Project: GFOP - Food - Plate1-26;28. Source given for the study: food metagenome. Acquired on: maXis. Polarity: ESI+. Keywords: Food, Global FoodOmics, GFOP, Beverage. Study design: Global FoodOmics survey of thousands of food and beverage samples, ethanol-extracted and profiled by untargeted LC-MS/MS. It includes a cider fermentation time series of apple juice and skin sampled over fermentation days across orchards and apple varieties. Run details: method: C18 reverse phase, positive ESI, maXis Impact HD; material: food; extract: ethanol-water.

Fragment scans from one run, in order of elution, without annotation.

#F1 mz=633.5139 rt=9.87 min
# mz|RA
633.513|10000
411.351|1637
433.332|688
439.381|638
383.319|616
412.355|562
183.176|540
467.415|481
461.364|446
405.302|417
489.395|320
434.337|286
468.419|241
155.143|203
109.103|195
440.392|192
127.111|182
384.321|181
413.358|160
95.086|115
441.388|85
85.103|79
184.177|78
406.304|75
184.075|72
211.205|70
631.422|68

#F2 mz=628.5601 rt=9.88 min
# mz|RA
411.351|10000
439.384|4729
383.320|3750
467.416|3730
412.354|2654
183.176|2272
127.112|1263
155.145|1213
440.387|1177
433.337|1099
109.100|1056
384.323|735
468.417|701
211.205|602
405.298|519
85.102|465
413.356|462
95.086|444
489.391|424
461.364|408

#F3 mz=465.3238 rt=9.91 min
# mz|RA
327.255|10000
465.318|8706
95.086|4778
355.287|3928
377.277|3528

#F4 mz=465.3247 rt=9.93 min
# mz|RA
465.322|10000
355.286|3650
271.193|2847
95.086|2340
109.101|2194
299.226|2046
127.112|1865
243.163|1833
356.290|1637

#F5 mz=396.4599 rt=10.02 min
# mz|RA
396.460|10000
189.003|1024
148.975|407
203.027|397
130.120|387

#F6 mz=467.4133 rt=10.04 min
# mz|RA
467.418|10000
465.325|4759
183.173|2460
85.103|2299
211.211|2193
355.288|2085
95.090|2032

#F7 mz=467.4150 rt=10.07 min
# mz|RA
467.414|10000
95.086|4821
464.525|1892
183.173|1801

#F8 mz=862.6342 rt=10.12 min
# mz|RA
264.270|10000
520.514|6558
521.516|2377
265.274|1979
282.281|1478
502.503|1201
844.621|1072
252.270|787
845.625|569
503.508|552
236.239|478
490.503|437
522.522|424

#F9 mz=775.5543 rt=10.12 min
# mz|RA
184.074|10000
447.296|1159
505.339|1129
563.383|1058
117.092|1038
389.254|942
175.133|812
621.413|802
233.178|791
737.512|709
185.077|704
772.556|681
157.122|634
157.105|596
115.076|576
773.561|572
331.210|559
679.467|506
186.126|493
506.346|471

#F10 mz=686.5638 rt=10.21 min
# mz|RA
250.253|10000
184.075|3408
506.498|3015
251.259|2159
268.267|1677
238.256|1182
488.481|1007
507.501|887
684.467|790
521.466|778
264.272|772
665.628|742
545.465|663
668.558|627
411.348|561
633.513|543
476.491|531
641.404|495
280.264|489
123.117|471
120.966|458

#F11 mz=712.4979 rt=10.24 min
# mz|RA
571.477|10000
572.479|4980
285.245|3777
211.207|1548
264.270|1298
573.481|1009
575.511|703
330.280|682
286.246|600
361.278|533
107.087|465
203.179|456
123.117|453
119.088|430
339.250|430
95.086|418

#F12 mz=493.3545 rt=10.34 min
# mz|RA
493.355|10000
355.287|3616
327.255|2162
127.112|1190
299.226|1091
377.276|1058
356.290|984
349.234|793
271.191|714
328.261|628
321.198|542
155.142|535

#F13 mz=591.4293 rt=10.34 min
# mz|RA
591.428|10000
293.209|2222
383.317|1672
503.376|1221
449.328|1065
589.411|909
299.224|779
419.285|759
409.335|757
321.242|703
271.193|540
504.380|501
393.268|425
211.133|412
294.217|384
384.323|382
155.145|369
475.348|367
127.113|360
427.349|354
153.130|319
353.271|295
371.276|282
405.307|256
481.406|247
201.146|228
300.224|219
420.281|204
227.169|202
448.314|202
265.180|195
355.283|191
477.363|184
483.401|173
272.195|165

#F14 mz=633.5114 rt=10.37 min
# mz|RA
633.512|10000
383.319|1008
495.448|978
467.415|825
355.291|760
411.351|715
183.172|469
433.336|382
517.429|378
412.352|338
377.264|331
405.308|309
489.391|288
493.358|256
384.327|253
259.175|241
211.206|213
468.417|206
434.342|187
356.290|185
496.453|169
109.102|143
439.380|143

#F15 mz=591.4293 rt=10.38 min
# mz|RA
591.427|10000
321.243|1143
447.312|983
589.413|779
271.191|749
293.210|729
299.224|724
475.343|629
504.385|599
118.081|559
503.370|559
322.247|449
505.353|429
355.294|424
155.143|385
239.125|385
183.177|379

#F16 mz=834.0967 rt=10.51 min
# mz|RA
575.507|10000
505.335|5088
621.424|4917
447.295|4851
389.254|4585
563.381|4321
117.091|4163
679.467|3948
175.135|3767
576.510|3237
737.508|3010
795.547|2566
157.105|2539
233.177|2272
680.467|1805
506.341|1738
564.384|1619
331.212|1561
115.076|1556
313.200|1525
186.126|1467
99.080|1427
738.517|1285
448.294|1232
371.239|1041
87.046|1000
387.240|1000
108.086|987
622.424|925
445.283|911
677.447|840
503.320|836
215.148|782
273.185|782
796.566|747
291.223|743

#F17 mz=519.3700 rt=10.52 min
# mz|RA
519.371|10000
409.334|3425
215.130|2520
410.339|1238
431.315|1190
237.111|879
517.367|602
265.253|545
432.323|428
216.127|370
135.118|359
411.338|325
97.103|257
238.115|216
69.074|206
83.088|172
121.102|166
107.083|162

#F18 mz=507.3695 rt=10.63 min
# mz|RA
507.369|10000
397.333|1737
243.161|1521
355.293|931
265.145|774
419.321|649
369.303|595
391.284|482
398.343|482
411.353|460
492.555|460
505.344|454
279.166|438
505.495|422

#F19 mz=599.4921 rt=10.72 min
# mz|RA
299.223|10000
327.256|6777
409.336|3030
493.429|2822
381.303|2469
494.434|2434
300.227|2333
465.395|2286
328.263|2126
155.143|2091
355.285|2062
597.416|1920
509.422|1873
183.175|1619
437.367|1536
425.331|1371
410.340|1046
353.270|1028
127.112|957
510.422|898
109.103|886
383.316|880
135.115|809
356.293|792
83.084|750
301.233|732
481.385|679
596.389|662
95.088|656
397.294|650
411.352|609
257.212|585
71.050|567
85.103|555
487.379|532
121.103|520

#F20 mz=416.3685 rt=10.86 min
# mz|RA
151.076|10000
416.368|2764
191.107|1863
152.081|1838
150.068|1737
205.124|451
177.091|444

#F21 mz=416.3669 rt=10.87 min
# mz|RA
151.076|10000
416.368|2136
150.068|1979
191.107|1785
152.082|1536
177.091|529

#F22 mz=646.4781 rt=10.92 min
# mz|RA
646.477|10000
319.228|3370
557.422|2464
355.285|2422
327.253|2103
320.229|2033
445.296|1741
473.324|1643
291.190|1462
321.238|1420
558.431|1337
381.298|1267
124.082|1142
293.219|1086
643.460|1072

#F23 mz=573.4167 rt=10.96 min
# mz|RA
573.420|10000
271.193|1544
463.382|1282
293.175|828
485.357|585
407.317|535
464.383|454
435.350|415
486.366|349
429.301|305
263.237|275
457.333|245
325.237|239

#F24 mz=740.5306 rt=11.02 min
# mz|RA
599.509|10000
600.515|4451
601.518|1279
263.238|1002
306.283|914
337.275|766

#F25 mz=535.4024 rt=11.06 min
# mz|RA
535.401|10000
425.365|1948
271.193|1544
369.301|983
257.177|920
447.350|877
285.208|634
426.372|624
383.315|448
391.285|445
127.113|414
293.175|384
279.158|347
397.337|292
141.130|286
109.101|280
258.178|271
282.281|271
370.302|262
286.213|256
155.147|231

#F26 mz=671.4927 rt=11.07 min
# mz|RA
671.492|10000
317.211|2078
583.442|1080
355.288|963
443.286|693
337.277|659
318.215|606
319.227|525
584.444|506
585.455|380
445.295|253
184.077|232
545.459|221
291.197|210
273.188|202
381.303|200
669.481|193
383.321|187
261.220|181
411.349|176
561.453|174
668.417|172
338.284|161
93.071|145

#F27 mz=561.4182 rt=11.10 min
# mz|RA
561.415|10000
262.253|1833
451.380|1498
257.174|912
282.281|737
559.519|480
409.342|429
280.267|402
473.368|398
559.398|351
271.187|339
279.161|320
474.372|320
265.252|316
310.309|296

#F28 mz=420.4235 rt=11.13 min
# mz|RA
420.426|10000
168.138|1371
332.330|773

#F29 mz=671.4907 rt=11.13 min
# mz|RA
671.491|10000
415.250|898
289.180|873
583.443|650
383.320|648
263.165|546
381.304|534
417.267|352
293.206|334
669.437|298
337.276|293
389.240|293
409.334|268
290.185|250
561.455|246
382.308|227
317.217|218
353.269|211
575.508|205
384.321|202
377.273|200
338.288|198
264.172|195
585.462|195
273.193|191

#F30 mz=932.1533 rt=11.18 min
# mz|RA
932.152|10000
563.382|477
679.467|467
737.508|415
621.422|369
795.550|336
505.338|295
447.297|289
186.124|268
853.593|254
215.145|209
117.091|207
389.255|193
911.637|191
175.133|188
244.168|184
680.466|166
929.682|163
796.551|155
157.104|154
930.631|152
564.385|150
929.171|139
601.527|137
622.429|137
738.512|132
115.076|124
99.081|123
506.343|112
854.608|102
912.642|98
331.209|93
302.210|86
273.187|84
797.561|69
313.200|64

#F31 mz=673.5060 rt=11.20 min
# mz|RA
673.509|10000
671.496|1687
293.213|982
319.227|777
381.301|775
184.074|740
585.455|629
337.277|468
419.281|445
355.285|385
273.189|367
321.246|276
377.270|276
671.420|263
391.254|247
356.292|240
353.273|230
383.312|230
473.318|226
275.179|224
263.161|205
670.475|198
409.333|196
557.412|194
317.212|187
265.180|182
336.240|182
289.185|180
320.239|180
135.116|177
421.293|175

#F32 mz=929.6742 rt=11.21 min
# mz|RA
737.510|10000
621.424|9238
117.091|9102
679.463|9062
505.335|8154
563.381|8110
447.295|7349
795.549|7310
389.255|6821
601.528|6235
175.134|5420
853.591|5039
157.120|4714
622.434|4702
233.177|4673
911.634|4497
929.682|4429
99.081|4360
331.218|4143
186.123|4009
564.387|3914
738.510|3831
680.483|2988
912.639|2798
796.559|2786
115.077|2568
235.164|2554
313.205|2405
291.216|2024
255.155|1902
854.592|1875
681.480|1835
159.138|1780
244.168|1658
215.145|1576
273.187|1549

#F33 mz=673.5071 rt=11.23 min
# mz|RA
673.507|10000
319.226|1048
184.075|812
671.494|746
585.453|501
355.286|494
381.311|479
293.210|462
391.251|448
265.183|428
337.276|403
353.272|382
409.337|291
586.480|267
587.462|265
321.245|253
109.103|236
320.228|197
419.283|183
392.256|158
445.305|158
447.304|156
135.116|148
393.258|148
410.338|146
588.470|144
547.473|141
613.486|141
123.120|138
354.281|133
383.324|131
559.440|129

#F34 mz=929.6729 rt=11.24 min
# mz|RA
679.467|10000
601.529|7856
621.424|7593
737.511|7534
117.092|6978
795.549|6699
505.340|5928
563.381|5430
447.298|4949
389.252|4380
911.643|4248
853.595|4146
929.680|4146
157.119|3928
796.554|3767
738.512|3562
186.123|2949
175.132|2847
115.075|2700
233.177|2598
622.428|2598
87.046|2365
765.504|2205
506.342|2146
99.081|2014
649.420|1898
232.120|1840
475.290|1781
108.086|1766
602.523|1752
200.123|1708
928.146|1708
177.118|1664
680.472|1664
533.343|1635
854.592|1620

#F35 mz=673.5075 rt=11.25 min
# mz|RA
673.506|10000
319.226|1721
184.075|522
445.297|514
585.455|485
355.288|483
320.231|459
586.450|284
473.332|282
356.292|264
321.236|260
563.471|255
265.181|253
446.298|234
671.484|210
587.466|194
185.075|182
337.270|173
353.275|166
409.337|149
381.303|147
279.237|136
547.481|127
557.430|127
95.086|123
447.305|118
354.277|113
423.313|110
293.210|106
109.105|101
391.248|99
99.079|97
266.178|95

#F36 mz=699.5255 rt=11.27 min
# mz|RA
699.524|10000
293.210|1699
407.319|890
601.529|838
419.275|786
611.483|641
409.335|555
294.216|532
697.504|474
184.076|468

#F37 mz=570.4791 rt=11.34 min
# mz|RA
271.191|10000
409.335|4351
465.399|4177
127.111|1686
466.401|1486
272.197|1366
431.317|1326
109.100|1239
410.337|1219
265.257|1166
437.373|1093
487.381|806
135.117|706
293.175|593

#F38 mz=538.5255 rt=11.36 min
# mz|RA
264.270|10000
265.274|2146
282.281|1633
252.271|1163
236.239|478
520.512|423

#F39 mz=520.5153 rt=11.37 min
# mz|RA
264.270|10000
265.274|2815
282.280|1346
252.272|1091
236.237|580

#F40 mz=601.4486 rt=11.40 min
# mz|RA
601.451|10000
491.416|1409
299.223|837
297.209|819
492.416|555
321.209|491
535.435|481
155.144|444
319.190|417
429.299|417
513.397|400
514.401|382
409.333|378
407.319|341
135.118|254
410.339|237
300.228|210
431.309|190
